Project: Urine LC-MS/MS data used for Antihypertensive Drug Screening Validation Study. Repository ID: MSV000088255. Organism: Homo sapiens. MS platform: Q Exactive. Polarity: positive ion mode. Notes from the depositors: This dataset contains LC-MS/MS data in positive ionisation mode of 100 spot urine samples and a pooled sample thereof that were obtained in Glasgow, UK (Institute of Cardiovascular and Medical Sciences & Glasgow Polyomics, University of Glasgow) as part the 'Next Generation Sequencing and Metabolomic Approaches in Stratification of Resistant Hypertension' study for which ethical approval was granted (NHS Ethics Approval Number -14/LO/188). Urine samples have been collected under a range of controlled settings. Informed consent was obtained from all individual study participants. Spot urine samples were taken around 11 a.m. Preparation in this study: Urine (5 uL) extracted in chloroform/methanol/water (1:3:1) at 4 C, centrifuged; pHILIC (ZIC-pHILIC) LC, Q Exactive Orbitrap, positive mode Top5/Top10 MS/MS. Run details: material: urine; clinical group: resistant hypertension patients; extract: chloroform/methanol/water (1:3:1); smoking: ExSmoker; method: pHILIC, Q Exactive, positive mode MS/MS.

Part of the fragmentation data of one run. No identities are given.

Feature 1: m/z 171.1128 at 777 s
55.0546: 13
57.0577: 5
72.0444: 22
72.0804: 10
80.9720: 2
84.0809: 11
89.0707: 10
100.1115: 12
108.0804: 14
111.0919: 5
113.1080: 3
124.1575: 2
125.0904: 15
125.1075: 100
154.0867: 2
168.1196: 2
171.1132: 80

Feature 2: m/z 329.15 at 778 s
58.0655: 5
72.0810: 6
90.0920: 4
98.9839: 52
118.0616: 10
123.0107: 4
151.1981: 2
168.0700: 3
179.0725: 2
212.0955: 100

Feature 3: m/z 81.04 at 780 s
53.9977: 31
54.0342: 100
59.0889: 3
67.0981: 3
70.9759: 4

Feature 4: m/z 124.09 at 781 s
80.0490: 5
83.0606: 10
96.0442: 5
122.0267: 4
124.0865: 100

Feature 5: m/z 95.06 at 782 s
53.9976: 100
54.0342: 56
68.0496: 9
95.0608: 71

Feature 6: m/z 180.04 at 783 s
56.9652: 100
97.9910: 10
105.0333: 4
116.0021: 15

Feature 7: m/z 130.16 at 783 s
52.9558: 5
57.0704: 15
74.0963: 15
84.9341: 6
130.1584: 100

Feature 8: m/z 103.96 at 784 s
57.0336: 7
58.0655: 46
62.9819: 100
86.0595: 10

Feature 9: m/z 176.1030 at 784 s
51.0317: 4
55.0182: 27
56.0497: 9
62.9292: 10
70.0648: 25
71.0491: 9
88.1042: 4
98.0600: 66
116.0709: 20
130.0979: 7
176.1025: 100

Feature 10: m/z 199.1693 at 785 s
53.0026: 7
55.0547: 13
69.0699: 100
71.0491: 2
74.0963: 2
83.0857: 2
111.1173: 74
158.1548: 3

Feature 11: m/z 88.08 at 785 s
60.0813: 2
70.0654: 45
71.0684: 2
88.0760: 100

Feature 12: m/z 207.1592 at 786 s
55.0546: 5
57.0700: 31
63.8967: 5
83.0857: 9
89.0594: 100
101.0963: 15
119.1063: 8
124.0879: 10
165.1129: 9

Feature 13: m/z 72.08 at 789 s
55.0547: 22
56.0501: 1
57.0577: 11
72.0809: 100

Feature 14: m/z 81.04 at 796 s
53.9980: 24
54.0341: 100

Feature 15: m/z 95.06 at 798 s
53.9978: 100
54.0343: 60
68.0496: 7
78.9498: 4
95.0601: 87

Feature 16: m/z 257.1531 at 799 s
58.0655: 5
72.0810: 11
123.0107: 12
212.0952: 100

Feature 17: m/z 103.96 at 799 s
57.0336: 6
58.0655: 35
62.9819: 100
86.0603: 8

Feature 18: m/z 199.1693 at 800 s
53.0026: 10
55.0547: 14
69.0699: 100
74.0963: 2
83.0858: 3
111.1173: 75

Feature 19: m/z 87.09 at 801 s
53.0389: 14
58.0655: 6
70.0654: 100
87.0918: 21

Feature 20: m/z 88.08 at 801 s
60.0809: 3
70.0649: 50
71.0491: 2
88.0760: 100

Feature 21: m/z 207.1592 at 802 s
55.0546: 6
57.0700: 27
60.0898: 5
89.0596: 100
101.0964: 13
107.0603: 8
107.0698: 8
124.0867: 11
133.0858: 12
141.8988: 7
151.0976: 12
165.1150: 9

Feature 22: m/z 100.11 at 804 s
55.0547: 56
72.0810: 27
83.0858: 33
100.1125: 100

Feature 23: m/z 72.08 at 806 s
51.9484: 1
55.0547: 24
56.0497: 1
57.0578: 12
58.6912: 1
63.7352: 1
72.0810: 100

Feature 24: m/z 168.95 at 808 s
62.9819: 11
100.0763: 7
123.0548: 15
125.1063: 2
128.9540: 100

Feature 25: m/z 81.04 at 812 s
53.9977: 28
54.0343: 100

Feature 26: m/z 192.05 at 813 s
56.0497: 9
82.0286: 52
84.0445: 100
85.0129: 6
85.0285: 7
102.0547: 11
110.0235: 8
128.0341: 27
130.0501: 12
148.8401: 6
156.0296: 10

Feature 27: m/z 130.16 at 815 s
53.0023: 8
57.0700: 26
71.0599: 7
74.0964: 10
88.1121: 8
130.1586: 100

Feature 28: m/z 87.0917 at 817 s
53.0389: 18
58.0654: 5
70.0649: 100
87.0918: 16

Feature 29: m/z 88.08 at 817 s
53.0026: 2
68.0496: 2
70.0649: 50
71.0491: 2
71.0685: 2
88.0760: 100

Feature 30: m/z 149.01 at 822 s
59.0493: 21
62.9293: 50
73.0649: 18
125.9975: 100

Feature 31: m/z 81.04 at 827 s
53.9976: 28
54.0343: 100

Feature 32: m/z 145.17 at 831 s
62.9293: 95
103.9552: 5
121.9666: 100

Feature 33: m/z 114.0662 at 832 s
86.0596: 9
86.0709: 11
104.1426: 1
107.9133: 1
114.0656: 100

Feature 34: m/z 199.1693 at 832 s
53.0026: 9
55.0547: 14
69.0699: 100
71.0491: 3
111.1173: 61

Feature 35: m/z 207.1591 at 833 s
53.0026: 5
55.0546: 12
57.0700: 27
61.0750: 5
73.0649: 6
83.0858: 6
89.0595: 100
101.0964: 15
124.0867: 11
133.0858: 8
144.1422: 6
165.1130: 14

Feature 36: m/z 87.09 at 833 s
53.0389: 11
58.0650: 3
70.0650: 100
87.0919: 13

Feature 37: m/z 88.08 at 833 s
60.0809: 2
70.0655: 52
71.0491: 2
71.0685: 3
88.0760: 100

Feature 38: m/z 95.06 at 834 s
53.9977: 100
54.0342: 60
68.0496: 10
95.0608: 78

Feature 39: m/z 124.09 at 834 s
80.0490: 7
83.0599: 11
96.0442: 6
124.0866: 100

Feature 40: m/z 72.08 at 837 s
55.0546: 20
56.0497: 1
57.0577: 12
72.0809: 100

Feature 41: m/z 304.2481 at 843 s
53.0026: 5
55.0543: 11
69.0700: 69
83.0850: 3
111.1163: 100
199.1684: 11

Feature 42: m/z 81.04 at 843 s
53.9976: 30
54.0342: 100
65.9937: 5

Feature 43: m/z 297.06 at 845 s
58.9981: 6
100.0241: 16
100.9500: 6
117.0401: 41
118.0348: 12
119.0189: 39
128.9529: 100
135.0499: 48
137.0304: 8
138.8481: 6
140.0555: 12
143.0179: 11
145.0343: 12
158.0662: 9
161.0307: 12
168.0513: 15
184.0468: 34
189.0240: 14
192.1863: 7
210.0252: 12
230.0506: 9

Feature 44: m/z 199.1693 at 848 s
53.0024: 9
55.0547: 14
69.0700: 100
83.0851: 2
111.1164: 70
158.1549: 3

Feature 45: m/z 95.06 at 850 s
53.9977: 100
54.0343: 47
59.9587: 3
68.0496: 8
95.0602: 65

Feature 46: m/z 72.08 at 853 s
50.9999: 1
55.0547: 24
56.0501: 1
57.0578: 12
72.0810: 100

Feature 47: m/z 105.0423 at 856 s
53.7878: 4
64.0160: 4
72.3936: 3
73.5542: 3
74.0964: 100
83.6910: 4
98.9847: 9

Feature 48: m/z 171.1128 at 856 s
55.0546: 4
57.0573: 9
72.0445: 21
72.0809: 10
83.0857: 3
84.0809: 7
89.0714: 7
100.1122: 14
108.0803: 13
111.0918: 3
125.1076: 100
154.0865: 2
171.1131: 77

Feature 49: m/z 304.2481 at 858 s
53.0027: 7
55.0547: 11
69.0700: 75
83.0857: 3
111.1163: 100
142.9384: 3
164.9205: 4
199.1685: 15

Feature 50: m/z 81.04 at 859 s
53.9976: 31
54.0342: 100

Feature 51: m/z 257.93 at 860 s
58.0654: 10
59.0691: 5
73.0844: 5
91.0955: 6
142.9380: 53
152.1886: 6
212.0958: 35
213.0978: 100
